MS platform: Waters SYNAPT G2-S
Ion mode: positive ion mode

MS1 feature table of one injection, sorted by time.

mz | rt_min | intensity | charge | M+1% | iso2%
158.9642 | 0.71 | 4.0e4 | - | - | -
203.0525 | 0.77 | 2.8e5 | - | - | -
144.1023 | 0.77 | 7.6e4 | - | - | -
118.0867 | 0.77 | 1.1e4 | 1 | 6 | -
365.1048 | 0.77 | 8.8e3 | - | - | -
162.1129 | 0.77 | 8.3e3 | - | - | -
158.1176 | 0.85 | 1.6e4 | - | - | -
386.0459 | 0.85 | 6.9e3 | - | - | -
364.0642 | 0.85 | 6.0e3 | - | - | -
215.0161 | 1.05 | 6.7e4 | 1 | 7 | 1
201.9560 | 1.05 | 3.4e4 | 1 | 8 | 2
393.9821 | 1.05 | 1.7e4 | - | - | -
236.9977 | 1.05 | 1.1e4 | 1 | 10 | -
136.9315 | 1.05 | 5.1e3 | - | - | -
307.0828 | 1.11 | 2.5e4 | 2 | 27 | -
130.0504 | 1.11 | 1.2e4 | 1 | 7 | -
355.0731 | 1.11 | 9.7e3 | 1 | 15 | -
308.0884 | 1.11 | 7.8e3 | - | - | -
484.1155 | 1.11 | 7.2e3 | 1 | 26 | 19
298.5689 | 1.11 | 5.8e3 | 2 | 20 | -
330.0724 | 1.11 | 5.2e3 | - | - | -
275.5669 | 1.11 | 5.0e3 | - | - | -
333.0858 | 1.18 | 9.0e3 | - | - | -
232.1543 | 1.32 | 5.5e3 | 1 | 11 | -
153.0660 | 1.52 | 6.9e3 | - | - | -
160.0757 | 1.65 | 9.2e3 | - | - | -
136.0619 | 1.65 | 7.5e3 | - | - | -
120.0813 | 1.93 | 1.9e5 | - | - | -
188.0707 | 1.93 | 1.2e5 | 1 | 12 | -
146.0603 | 1.93 | 5.2e4 | - | - | -
118.0655 | 1.93 | 2.2e4 | - | - | -
144.0810 | 1.93 | 1.9e4 | - | - | -
166.0862 | 1.93 | 1.5e4 | - | - | -
217.1045 | 1.99 | 6.7e4 | - | - | -
189.0435 | 1.99 | 1.6e4 | - | - | -
225.0730 | 2.05 | 8.7e3 | - | - | -
227.0888 | 2.19 | 2.6e4 | - | - | -
407.1872 | 2.19 | 1.0e4 | - | - | -
225.1096 | 2.19 | 7.3e3 | - | - | -
612.3088 | 2.33 | 1.6e4 | - | - | -
662.3037 | 2.33 | 1.4e4 | - | - | -
245.1358 | 2.33 | 8.7e3 | - | - | -
820.8642 | 2.41 | 1.8e5 | - | - | -
237.0757 | 2.41 | 7.2e3 | - | - | -
289.1613 | 2.47 | 1.1e4 | - | - | -
215.1255 | 2.47 | 8.8e3 | - | - | -
526.5454 | 2.47 | 6.9e3 | - | - | -
428.1881 | 2.61 | 1.0e4 | - | - | -
286.1338 | 2.61 | 5.4e3 | - | - | -
225.1099 | 2.75 | 8.1e3 | - | - | -
225.0432 | 2.75 | 6.3e3 | - | - | -
574.2206 | 2.81 | 7.1e3 | 2 | 59 | -
241.1045 | 3.08 | 6.8e4 | - | - | -
201.1120 | 3.08 | 2.0e4 | - | - | -
223.0941 | 3.22 | 6.9e3 | - | - | -
241.1046 | 3.41 | 9.4e4 | - | - | -
263.0865 | 3.41 | 5.9e3 | - | - | -
257.0694 | 3.41 | 5.4e3 | - | - | -
499.1905 | 3.41 | 4.9e3 | - | - | -
239.0886 | 3.47 | 5.1e3 | - | - | -
273.1668 | 3.55 | 5.0e3 | - | - | -
185.1149 | 4.21 | 6.4e3 | - | - | -
549.1820 | 4.29 | 1.8e4 | 1 | 19 | 67
179.0638 | 4.29 | 1.3e4 | - | - | -
215.1276 | 4.35 | 2.1e4 | - | - | -
157.0858 | 4.35 | 4.6e3 | - | - | -
313.1617 | 4.41 | 2.2e5 | - | - | -
227.0591 | 4.41 | 4.8e4 | - | - | -
198.0338 | 4.41 | 1.3e4 | - | - | -
139.0071 | 4.41 | 8.8e3 | - | - | -
243.0310 | 4.41 | 8.4e3 | - | - | -
277.1016 | 4.41 | 7.8e3 | - | - | -
171.1017 | 4.41 | 6.8e3 | - | - | -
140.0684 | 4.41 | 5.6e3 | - | - | -
475.1462 | 4.41 | 5.3e3 | - | - | -
255.1200 | 4.55 | 1.4e5 | 1 | 10 | -
137.9878 | 4.76 | 7.1e3 | - | - | -
313.1617 | 4.82 | 3.1e4 | - | - | -
255.1588 | 4.82 | 6.6e3 | - | - | -
268.9100 | 5.02 | 4.9e3 | - | - | -
190.9330 | 5.35 | 6.2e3 | - | - | -
755.3668 | 5.43 | 1.6e4 | 2 | 52 | -
755.1151 | 5.43 | 1.1e4 | 2 | 116 | -
113.9640 | 5.48 | 7.5e3 | - | - | -
195.9119 | 5.48 | 6.0e3 | 1 | 12 | -
784.6332 | 5.96 | 5.7e4 | 1 | 15 | -
784.4324 | 5.96 | 5.6e4 | - | - | -
840.3920 | 5.96 | 4.9e4 | - | - | -
735.4706 | 5.96 | 4.5e4 | - | - | -
735.7835 | 5.96 | 2.4e4 | - | - | -
840.8203 | 5.96 | 1.8e4 | - | - | -
784.2315 | 5.96 | 1.5e4 | - | - | -
784.9667 | 6.04 | 1.0e4 | - | - | -
771.2875 | 6.04 | 5.0e3 | - | - | -
831.3853 | 6.10 | 5.5e3 | - | - | -
840.7618 | 6.19 | 1.0e4 | - | - | -
831.0986 | 6.25 | 2.4e4 | - | - | -
831.3167 | 6.25 | 1.9e4 | - | - | -
789.3035 | 6.25 | 1.7e4 | - | - | -
798.0993 | 6.25 | 1.1e4 | - | - | -
835.9339 | 6.25 | 1.0e4 | - | - | -
833.1548 | 6.25 | 9.6e3 | - | - | -
790.4057 | 6.25 | 8.5e3 | - | - | -
797.3579 | 6.31 | 1.8e4 | - | - | -
841.4332 | 6.31 | 1.6e4 | - | - | -
795.4608 | 6.31 | 1.2e4 | - | - | -
831.5378 | 6.31 | 1.0e4 | - | - | -
782.3971 | 6.31 | 9.8e3 | - | - | -
840.0999 | 6.31 | 8.6e3 | - | - | -
849.5459 | 6.31 | 6.6e3 | - | - | -
797.2578 | 6.40 | 3.3e4 | - | - | -
759.2984 | 6.40 | 2.5e4 | - | - | -
759.3454 | 6.40 | 1.8e4 | - | - | -
797.4152 | 6.40 | 1.3e4 | - | - | -
839.2820 | 6.40 | 1.2e4 | - | - | -
797.4643 | 6.40 | 1.2e4 | - | - | -
821.1682 | 6.40 | 1.1e4 | - | - | -
839.4257 | 6.40 | 1.1e4 | 2 | 158 | -
796.4056 | 6.40 | 9.4e3 | - | - | -
846.6926 | 6.40 | 7.4e3 | - | - | -
847.5323 | 6.40 | 7.3e3 | - | - | -
799.4679 | 6.46 | 1.2e4 | - | - | -
799.4101 | 6.46 | 8.8e3 | - | - | -
845.4267 | 6.46 | 8.0e3 | - | - | -
845.8772 | 6.55 | 1.0e4 | - | - | -
848.0122 | 6.69 | 2.5e4 | - | - | -
823.0090 | 6.69 | 2.0e4 | - | - | -
847.9140 | 6.69 | 2.0e4 | - | - | -
848.0722 | 6.69 | 1.6e4 | - | - | -
847.8260 | 6.69 | 1.5e4 | - | - | -
848.5382 | 6.69 | 1.5e4 | - | - | -
848.4812 | 6.69 | 8.2e3 | - | - | -
848.4197 | 6.69 | 7.3e3 | 2 | 68 | -
829.2872 | 6.69 | 7.3e3 | - | - | -
848.8699 | 6.69 | 7.2e3 | - | - | -
848.2745 | 6.69 | 7.1e3 | 2 | 93 | -
849.3150 | 6.69 | 6.1e3 | - | - | -
849.7796 | 6.69 | 5.8e3 | - | - | -
848.0980 | 6.69 | 5.4e3 | - | - | -
821.7830 | 6.69 | 5.4e3 | - | - | -
847.4352 | 6.69 | 4.8e3 | - | - | -
229.1432 | 7.04 | 9.2e3 | - | - | -
261.1087 | 7.18 | 1.3e4 | - | - | -
506.3037 | 7.31 | 2.6e4 | - | - | -
594.3550 | 7.31 | 1.7e4 | 2 | 62 | -
418.2522 | 7.31 | 1.5e4 | - | - | -
550.8311 | 7.31 | 1.3e4 | - | - | -
638.3817 | 7.31 | 9.2e3 | 1 | 40 | -
682.4057 | 7.31 | 4.6e3 | - | - | -
257.1744 | 7.45 | 1.3e5 | 1 | 15 | -
579.3513 | 7.45 | 2.7e4 | 1 | 24 | -
601.3640 | 7.45 | 2.5e4 | 2 | 58 | -
623.3758 | 7.45 | 2.1e4 | 2 | 63 | -
171.1015 | 7.45 | 1.4e4 | - | - | -
645.8918 | 7.45 | 1.1e4 | 2 | 41 | -
689.4165 | 7.45 | 8.2e3 | - | - | -
711.4250 | 7.45 | 6.7e3 | - | - | -
452.5981 | 7.45 | 5.6e3 | - | - | -
469.7875 | 7.53 | 9.0e3 | - | - | -
652.3969 | 7.59 | 2.2e4 | - | - | -
696.4222 | 7.59 | 1.0e4 | 2 | 88 | -
471.9438 | 7.59 | 8.3e3 | - | - | -
718.4359 | 7.59 | 8.1e3 | - | - | -
457.2696 | 7.59 | 8.0e3 | 3 | 65 | -
442.5945 | 7.59 | 6.3e3 | - | - | -
564.3450 | 7.67 | 1.8e4 | - | - | -
484.2883 | 7.67 | 5.0e3 | - | - | -
616.1746 | 7.74 | 4.8e5 | 1 | 37 | 7
614.1788 | 7.74 | 2.1e4 | 1 | 40 | -
703.4316 | 7.74 | 1.5e4 | 2 | 74 | -
229.1425 | 7.74 | 1.3e4 | - | - | -
684.1613 | 7.74 | 1.3e4 | 1 | 47 | -
638.1561 | 7.74 | 7.4e3 | 1 | 35 | -
726.4480 | 7.74 | 5.4e3 | - | - | -
557.3370 | 7.80 | 1.2e4 | - | - | -
469.2863 | 7.88 | 1.5e4 | - | - | -
631.3889 | 7.88 | 7.8e3 | - | - | -
491.8001 | 7.88 | 6.8e3 | - | - | -
627.9059 | 7.88 | 4.7e3 | 2 | 70 | -
564.3443 | 7.94 | 4.1e4 | 2 | 54 | -
586.3581 | 7.94 | 3.2e4 | 2 | 57 | -
550.3251 | 7.94 | 1.2e4 | - | - | -
609.3732 | 7.94 | 8.1e3 | - | - | -
583.8802 | 7.94 | 6.9e3 | 2 | 49 | -
498.3066 | 8.02 | 5.5e4 | 2 | 47 | -
476.2936 | 8.02 | 5.1e4 | 2 | 51 | -
659.4056 | 8.02 | 4.6e4 | 2 | 69 | -
542.3321 | 8.02 | 4.0e4 | 2 | 59 | -
681.4177 | 8.02 | 3.5e4 | 2 | 61 | -
520.8207 | 8.02 | 2.1e4 | - | - | -
461.9421 | 8.02 | 1.6e4 | 3 | 86 | -
447.2704 | 8.02 | 1.6e4 | 2 | 45 | -
476.6156 | 8.02 | 1.3e4 | 3 | 75 | -
656.9276 | 8.02 | 1.2e4 | - | - | -
678.9395 | 8.02 | 8.1e3 | - | - | -
593.3647 | 8.09 | 1.0e5 | 2 | 53 | -
615.3796 | 8.09 | 7.6e4 | 2 | 63 | -
637.3912 | 8.09 | 5.9e4 | 2 | 59 | -
454.2810 | 8.09 | 4.0e4 | 2 | 51 | -
432.2681 | 8.09 | 3.7e4 | - | - | -
